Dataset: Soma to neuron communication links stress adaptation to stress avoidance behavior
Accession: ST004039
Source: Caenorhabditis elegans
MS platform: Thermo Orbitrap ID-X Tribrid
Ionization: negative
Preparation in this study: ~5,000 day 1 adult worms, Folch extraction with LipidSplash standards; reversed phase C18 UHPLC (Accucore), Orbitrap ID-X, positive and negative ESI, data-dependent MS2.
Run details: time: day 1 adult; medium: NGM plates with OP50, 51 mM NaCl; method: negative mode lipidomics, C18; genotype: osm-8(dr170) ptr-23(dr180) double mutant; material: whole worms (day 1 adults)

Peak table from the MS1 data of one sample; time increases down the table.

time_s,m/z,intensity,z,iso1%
919,563.3072,5.6e4,-,-
919,551.3071,5.3e4,-,-
919,325.3112,5.0e4,-,-
919,439.3062,4.6e4,-,-
919,476.2579,4.5e4,-,-
920,929.6565,3.5e5,1,50
920,812.5418,1.2e5,-,-
920,823.6097,8.0e4,-,-
920,447.1869,6.7e4,-,-
920,509.2602,6.4e4,-,-
920,341.1238,6.2e4,-,-
920,420.2318,5.5e4,-,-
920,302.1691,5.0e4,-,-
920,327.1084,4.6e4,-,-
920,557.3328,4.5e4,-,-
922,859.6501,1.8e5,-,-
922,471.2597,9.9e4,-,-
922,854.6267,6.7e4,-,-
922,499.2910,5.6e4,-,-
922,388.2055,5.4e4,-,-
923,887.6817,3.3e5,1,44
923,713.5358,2.4e5,-,-
923,928.6248,1.7e5,1,61
923,908.6376,1.4e5,1,59
923,483.3324,6.7e4,-,-
923,485.2752,5.9e4,-,-
923,471.3326,4.9e4,-,-
925,817.6434,1.3e5,-,-
925,524.5126,1.3e5,-,-
925,325.1656,1.1e5,-,-
925,455.3012,4.8e4,-,-
925,261.1706,4.8e4,-,-
926,715.5752,3.2e5,1,51
926,624.5570,2.8e5,-,-
926,535.2759,1.5e5,-,-
926,477.3922,1.4e5,-,-
926,738.5435,1.0e5,-,-
926,297.1707,8.9e4,-,-
926,772.5850,8.2e4,-,-
926,369.1552,8.2e4,-,-
926,441.2127,6.4e4,-,-
926,513.2703,4.8e4,-,-
926,573.2915,4.8e4,-,-
926,389.2543,4.7e4,-,-
926,474.2424,4.5e4,-,-
926,483.3688,4.5e4,-,-
928,768.5541,3.4e5,1,56
928,789.5392,1.0e5,-,-
928,890.5496,6.5e4,-,-
928,1484.1059,6.4e4,1,68
928,359.2436,5.7e4,-,-
929,299.2590,7.4e4,-,-
929,469.3532,7.2e4,-,-
929,666.4948,6.1e4,-,-
929,467.3739,5.6e4,-,-
929,258.1427,4.6e4,-,-
931,865.6363,2.7e5,-,-
931,830.5908,2.0e5,1,44
931,612.5570,1.9e5,-,-
931,745.5578,1.9e5,-,-
931,838.6172,1.6e5,-,-
931,719.3138,1.1e5,1,50
931,437.2389,5.3e4,-,-
931,455.3377,4.8e4,-,-
931,589.2864,4.7e4,-,-
932,944.6645,1.7e5,1,51
932,591.3021,6.1e4,-,-
932,362.1899,4.7e4,-,-
932,507.2809,4.6e4,-,-
932,551.2711,4.5e4,-,-
934,774.6095,1.9e5,-,-
934,280.2362,6.0e4,-,-
935,898.6537,1.2e5,1,52
935,896.6375,8.0e4,1,85
935,864.5731,7.9e4,-,-
935,665.5269,5.5e4,-,-
937,764.5592,2.8e5,1,52
937,842.6264,9.6e4,-,-
937,818.6277,8.9e4,-,-
937,859.6253,6.1e4,-,-
938,954.6403,1.1e5,1,64
938,365.2671,9.8e4,-,-
938,827.5888,7.8e4,-,-
938,337.2361,5.5e4,-,-
938,816.6114,4.8e4,-,-
940,766.5754,3.0e5,1,45
940,675.5201,1.2e5,1,40
940,772.5865,7.6e4,-,-
941,625.5047,2.9e5,1,42
941,479.2497,4.4e4,-,-
943,967.6956,3.8e5,1,64
943,800.5802,1.5e5,1,48
943,910.6527,1.1e5,-,-
943,716.5104,1.1e5,-,-
943,892.5649,9.2e4,-,-
944,802.5961,2.4e5,1,66
944,624.5570,1.3e5,-,-
944,800.3605,9.9e4,-,-
944,838.3063,7.2e4,-,-
944,289.9981,5.2e4,-,-
